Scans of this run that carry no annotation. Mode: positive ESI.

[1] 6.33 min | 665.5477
mass: 82.9375, 251.1956, 311.1917, 341.2112, 342.2390, 343.2225, 344.2536, 345.2290, 345.2588, 347.2602, 348.1783, 362.2637, 519.9069, 577.2886
Abund: 118, 88, 218, 151, 112, 212, 1000, 92, 728, 122, 114, 192, 98, 106

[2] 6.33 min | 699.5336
mass: 293.0942, 313.1662, 341.2177, 343.2172, 375.2390, 377.1711, 378.2361, 379.2444, 380.2442, 381.1573, 382.2309, 430.9167, 565.8069, 596.3717
Abund: 50, 55, 48, 104, 49, 67, 1000, 499, 109, 49, 82, 115, 52, 49

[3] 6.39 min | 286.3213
mass: 128.0548, 133.1038, 135.1183, 141.0446, 156.1007, 157.1020, 191.1439, 211.1493, 215.0416, 216.9377, 246.1590, 260.2514, 269.2206, 284.2917
Abund: 500, 649, 574, 596, 500, 628, 649, 787, 564, 511, 543, 574, 1000, 904

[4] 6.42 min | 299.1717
mass: 101.0074, 149.0935, 155.1022, 177.0888, 180.9475, 215.0825, 239.7274, 240.1467, 240.7578, 257.1510, 258.2722, 258.9999, 297.1765, 297.2196
Abund: 331, 369, 331, 346, 338, 346, 362, 346, 592, 985, 485, 377, 1000, 577

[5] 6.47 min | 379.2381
mass: 133.0990, 158.9609, 163.1132, 172.1158, 233.1145, 247.1715, 281.1882, 283.1022, 289.1433, 299.1609, 303.1563, 340.1189, 377.1639, 377.2287
Abund: 287, 303, 292, 258, 298, 236, 275, 242, 315, 444, 331, 258, 432, 1000

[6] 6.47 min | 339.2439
mass: 119.0835, 121.0987, 133.1002, 147.1143, 159.2044, 163.1078, 175.1111, 206.1577, 209.8752, 267.1255, 283.1672, 284.1678, 293.2074, 297.1262
Abund: 105, 159, 136, 121, 46, 73, 114, 57, 44, 46, 1000, 392, 46, 49

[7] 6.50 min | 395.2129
mass: 145.9055, 147.1173, 159.1116, 171.0600, 195.0463, 211.8899, 222.7453, 276.9773, 311.0855, 339.2314, 378.1569, 379.1794, 393.2091, 393.2564
Abund: 433, 337, 356, 558, 337, 423, 404, 423, 452, 577, 394, 337, 1000, 481

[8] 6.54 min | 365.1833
mass: 59.9788, 121.1040, 137.0941, 158.9648, 159.1164, 227.1391, 249.1026, 283.1740, 299.2018, 321.1205, 333.1873, 362.6887, 363.1492, 363.2498
Abund: 779, 714, 663, 974, 585, 585, 598, 572, 676, 585, 572, 598, 585, 1000

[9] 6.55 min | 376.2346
mass: 121.1128, 147.1171, 167.0769, 230.1668, 276.1229, 283.1636, 288.9185, 335.1739, 338.2235, 339.2290, 340.2368, 347.1620, 362.2529, 374.2109
Abund: 227, 243, 232, 276, 227, 459, 200, 238, 200, 1000, 341, 254, 260, 205

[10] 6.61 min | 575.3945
mass: 155.0827, 220.9280, 226.9533, 258.2848, 297.2394, 301.1757, 302.1819, 319.1906, 341.2026, 371.1681, 383.2284, 437.1640, 450.8612, 455.1313
Abund: 101, 73, 77, 95, 85, 1000, 255, 73, 81, 75, 69, 85, 75, 69

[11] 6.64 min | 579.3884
mass: 96.9504, 256.9641, 298.2114, 301.1754, 302.1800, 303.1814, 318.2632, 319.1905, 344.2633, 345.2700, 347.1610, 365.1382, 380.8399, 577.3555
Abund: 49, 49, 73, 1000, 241, 86, 68, 49, 72, 102, 64, 63, 54, 57

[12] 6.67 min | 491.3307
mass: 190.9569, 222.9089, 235.8425, 255.1357, 257.1499, 258.0854, 258.1534, 258.2709, 259.1609, 274.1535, 275.1597, 276.1621, 283.1797, 489.2709
Abund: 40, 42, 40, 144, 1000, 40, 160, 42, 43, 69, 387, 68, 40, 115

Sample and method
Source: Cyanobacteria
Mass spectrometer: maXis
Preparation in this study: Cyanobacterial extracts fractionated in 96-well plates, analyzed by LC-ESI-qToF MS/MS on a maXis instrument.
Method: LC-ESI-qToF MS/MS, maXis
Title: Cyanobacteria
